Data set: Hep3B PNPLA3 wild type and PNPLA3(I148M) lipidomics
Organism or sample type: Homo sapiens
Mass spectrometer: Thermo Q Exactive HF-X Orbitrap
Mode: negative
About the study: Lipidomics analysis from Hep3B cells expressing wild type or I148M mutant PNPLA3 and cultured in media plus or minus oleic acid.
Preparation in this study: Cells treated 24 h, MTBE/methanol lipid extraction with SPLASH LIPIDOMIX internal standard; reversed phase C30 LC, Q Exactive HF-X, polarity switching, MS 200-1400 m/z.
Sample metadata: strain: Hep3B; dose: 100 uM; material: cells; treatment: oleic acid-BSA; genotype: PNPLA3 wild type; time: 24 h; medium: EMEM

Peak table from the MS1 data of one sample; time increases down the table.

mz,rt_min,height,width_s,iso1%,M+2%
822.7566,19.42,5.1e4,4,-,-
604.8716,19.42,4.7e4,10,-,-
1443.0041,19.42,4.0e4,7,-,-
294.9507,19.43,2.1e5,166,-,-
504.9362,19.43,1.3e5,9,-,-
536.8840,19.43,8.2e4,11,-,-
248.9764,19.43,6.2e4,6,-,-
248.9796,19.43,5.4e4,22,-,-
280.8983,19.43,5.1e4,47,-,-
624.8679,19.43,4.1e4,8,-,-
606.9477,19.43,3.7e4,16,-,-
248.9722,19.45,3.4e5,13,-,-
386.9394,19.45,4.5e4,15,-,-
587.4715,19.46,4.0e4,76,-,-
1592.3758,19.49,7.5e4,5,74,-
1013.8259,19.51,5.7e4,24,64,-
975.9069,19.51,4.1e4,4,66,-
995.8762,19.52,2.0e5,5,72,32
513.4514,19.52,1.1e5,56,37,-
580.5756,19.52,9.8e4,73,-,-
799.6088,19.52,4.8e4,8,-,-
811.5816,19.52,4.1e4,8,-,-
1375.9628,19.54,1.2e5,11,80,40
623.5987,19.54,4.7e4,39,-,-
651.6296,19.54,4.0e4,59,-,-
1449.9769,19.55,3.0e5,12,90,-
499.4353,19.55,2.7e5,91,-,-
713.4948,19.55,8.7e4,15,105,-
229.9054,19.55,6.9e4,70,-,-
1585.9492,19.55,5.7e4,12,97,-
221.1543,19.55,5.6e4,64,-,-
529.4713,19.55,4.6e4,37,-,-
723.6856,19.55,4.0e4,25,-,-
668.6266,19.55,4.0e4,9,-,-
625.5767,19.55,3.9e4,81,54,-
1517.9627,19.57,1.0e5,12,81,46
597.5456,19.57,5.3e4,59,44,-
582.5307,19.57,5.2e4,26,-,-
1491.9513,19.57,3.7e4,11,103,-
569.5145,19.58,7.2e4,32,45,-
457.3882,19.58,6.9e4,64,-,-
1294.1257,19.58,4.8e4,4,-,-
636.6381,19.58,4.5e4,21,-,-
472.0816,19.58,4.0e4,10,-,-
248.9840,19.58,3.9e4,10,-,-
309.1710,19.58,3.8e4,8,-,-
299.9189,19.60,3.2e5,91,16,-
1458.0227,19.60,6.5e4,11,-,-
1475.9921,19.63,3.1e5,11,95,74
640.5951,19.63,6.1e4,53,-,-
1611.9644,19.63,6.0e4,8,109,-
1679.9532,19.63,3.8e4,7,118,-
584.5330,19.64,1.4e5,39,-,-
1543.9783,19.64,1.1e5,14,81,48
426.4034,19.64,4.6e4,34,-,-
285.2069,19.64,3.9e4,11,-,-
214.4748,19.66,8.8e4,20,-,-
207.0882,19.66,7.0e4,16,-,-
373.0498,19.66,6.3e4,11,-,-
726.5027,19.67,1.1e5,11,108,-
511.4731,19.67,6.1e4,46,-,-
532.9418,19.67,3.8e4,7,-,-
250.9642,19.69,3.5e5,35,-,-
848.7716,19.69,1.7e5,4,65,-
368.8894,19.69,6.7e4,20,-,-
430.9285,19.69,5.6e4,34,-,-
225.0072,19.69,5.1e4,21,-,-
226.9713,19.69,4.2e4,14,-,-
204.9699,19.70,1.7e5,16,-,-
219.8782,19.70,1.2e5,20,-,-
541.4834,19.70,1.1e5,44,-,-
645.1504,19.70,5.0e4,29,-,-
250.1161,19.70,4.5e4,8,-,-
371.0448,19.70,4.3e4,13,-,-
506.9816,19.70,4.2e4,22,-,-
440.8888,19.70,3.8e4,15,-,-
605.5880,19.70,3.7e4,14,-,-
378.9182,19.71,3.5e5,34,10,-
1480.0245,19.71,1.7e5,10,68,37
248.8842,19.71,1.7e5,9,-,-
250.1085,19.71,1.1e5,13,-,-
247.8197,19.71,1.1e5,13,-,-
221.8784,19.71,9.1e4,13,-,-
486.9967,19.71,6.3e4,25,-,-
401.9254,19.71,5.0e4,21,-,-
239.1287,19.71,4.5e4,91,-,-
328.9034,19.71,4.4e4,12,-,-
249.0362,19.73,1.3e5,15,-,-
594.5912,19.73,1.0e5,72,-,-
1415.9939,19.73,9.1e4,9,77,-
371.9010,19.73,5.8e4,11,-,-
1442.0108,19.74,1.6e5,10,93,38
330.9933,19.74,6.7e4,12,-,-
248.9843,19.74,6.6e4,7,-,-
486.4228,19.74,4.9e4,39,-,-
285.0314,19.74,3.9e4,32,-,-
268.9543,19.74,3.8e4,14,-,-
249.0324,19.76,2.2e5,12,-,-
400.9090,19.76,1.4e5,21,-,-
949.7500,19.76,1.1e5,5,-,-
